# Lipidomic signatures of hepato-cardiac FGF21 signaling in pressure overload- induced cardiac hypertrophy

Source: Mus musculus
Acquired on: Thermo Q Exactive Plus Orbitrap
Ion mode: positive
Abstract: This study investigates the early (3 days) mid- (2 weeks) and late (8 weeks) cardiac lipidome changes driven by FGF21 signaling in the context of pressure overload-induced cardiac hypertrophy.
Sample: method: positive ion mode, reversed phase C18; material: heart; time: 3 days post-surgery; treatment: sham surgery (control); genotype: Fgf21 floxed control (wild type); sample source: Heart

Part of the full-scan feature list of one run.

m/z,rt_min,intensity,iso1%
614.4270,1.68,2.2e5,29
225.2089,1.68,1.8e5,-
716.5525,1.68,1.7e5,40
211.1935,1.68,1.5e5,-
239.2247,1.68,7.9e4,-
300.2895,1.70,3.4e5,18
672.5262,1.70,2.4e5,39
382.3678,1.72,1.4e5,-
358.3676,1.73,1.4e5,-
312.3619,1.74,3.4e5,22
628.4990,1.74,3.1e5,35
696.4439,1.76,2.2e5,29
608.3916,1.77,6.5e5,34
462.4408,1.77,1.6e5,30
570.3993,1.77,1.4e5,38
450.3777,1.77,8.9e4,-
427.3022,1.77,7.9e4,-
625.3126,1.77,7.3e4,-
637.3391,1.77,7.1e4,-
582.4230,1.78,1.3e6,25
388.3928,1.78,1.1e6,31
1047.7336,1.78,7.8e5,67
562.3258,1.78,7.5e5,28
1069.7154,1.78,4.8e5,55
608.3225,1.78,2.8e5,27
543.3432,1.78,2.7e5,46
195.1227,1.78,2.0e5,-
627.2927,1.78,1.9e5,-
614.3396,1.78,1.9e5,23
592.3443,1.78,1.8e5,42
184.0730,1.78,1.7e5,-
506.3598,1.78,1.3e5,49
552.8295,1.78,1.3e5,-
627.4696,1.78,1.2e5,-
617.2639,1.78,1.2e5,-
626.2948,1.78,1.1e5,-
535.3539,1.78,1.0e5,78
568.4076,1.78,1.0e5,-
657.4799,1.78,9.0e4,-
644.3193,1.78,8.9e4,-
1198.5868,1.78,8.4e4,53
805.0251,1.78,7.5e4,-
808.0335,1.78,7.1e4,-
584.4719,1.79,4.3e5,35
326.3046,1.79,2.6e5,20
287.2363,1.79,2.0e5,-
622.4072,1.79,1.4e5,46
261.2281,1.79,1.3e5,-
631.3295,1.79,1.1e5,-
649.2745,1.79,9.3e4,-
730.5667,1.79,7.8e4,-
362.2683,1.83,1.3e5,-
369.3833,1.83,1.1e5,-
686.5409,1.83,9.5e4,-
441.4408,1.83,8.8e4,-
413.4096,1.83,7.1e4,-
550.3861,1.84,8.7e5,28
540.4461,1.84,4.8e5,30
767.5566,1.84,3.3e5,-
354.3359,1.84,2.6e5,21
384.2816,1.84,1.6e5,-
399.3941,1.84,1.4e5,-
336.3253,1.84,1.3e5,-
723.5304,1.84,1.2e5,47
736.4757,1.84,8.1e4,-
412.3892,1.84,7.7e4,-
206.1022,1.84,7.0e4,-
554.1757,1.86,4.0e5,35
582.2070,1.86,3.1e5,37
371.1008,1.86,2.2e5,-
566.3454,1.86,1.9e5,30
256.2630,1.86,1.0e5,-
430.3884,1.87,1.1e6,26
642.5152,1.87,1.5e5,-
872.6306,1.87,7.9e4,-
464.3134,1.87,7.3e4,-
400.3784,1.89,1.2e6,26
440.4097,1.89,5.4e5,28
496.4208,1.89,3.8e5,28
504.3064,1.89,3.7e5,26
462.4415,1.89,2.1e5,-
526.2876,1.89,1.2e5,-
386.1648,1.89,8.1e4,-
556.4572,1.89,7.7e4,-
472.3997,1.89,7.4e4,-
828.6046,1.91,1.4e5,-
396.3837,1.91,1.4e5,-
370.3678,1.92,4.9e5,24
452.3947,1.93,2.5e5,28
598.4894,1.93,1.4e5,-
211.1934,1.93,1.3e5,-
438.3941,1.93,8.5e4,-
784.5787,1.95,2.4e5,40
282.2789,1.96,4.9e5,19
298.3466,1.96,1.1e5,-
774.5942,1.96,7.8e4,-
767.5576,1.97,4.1e5,47
674.4395,1.97,1.0e5,39
740.5526,1.98,4.0e5,41
554.4633,1.98,1.3e5,-
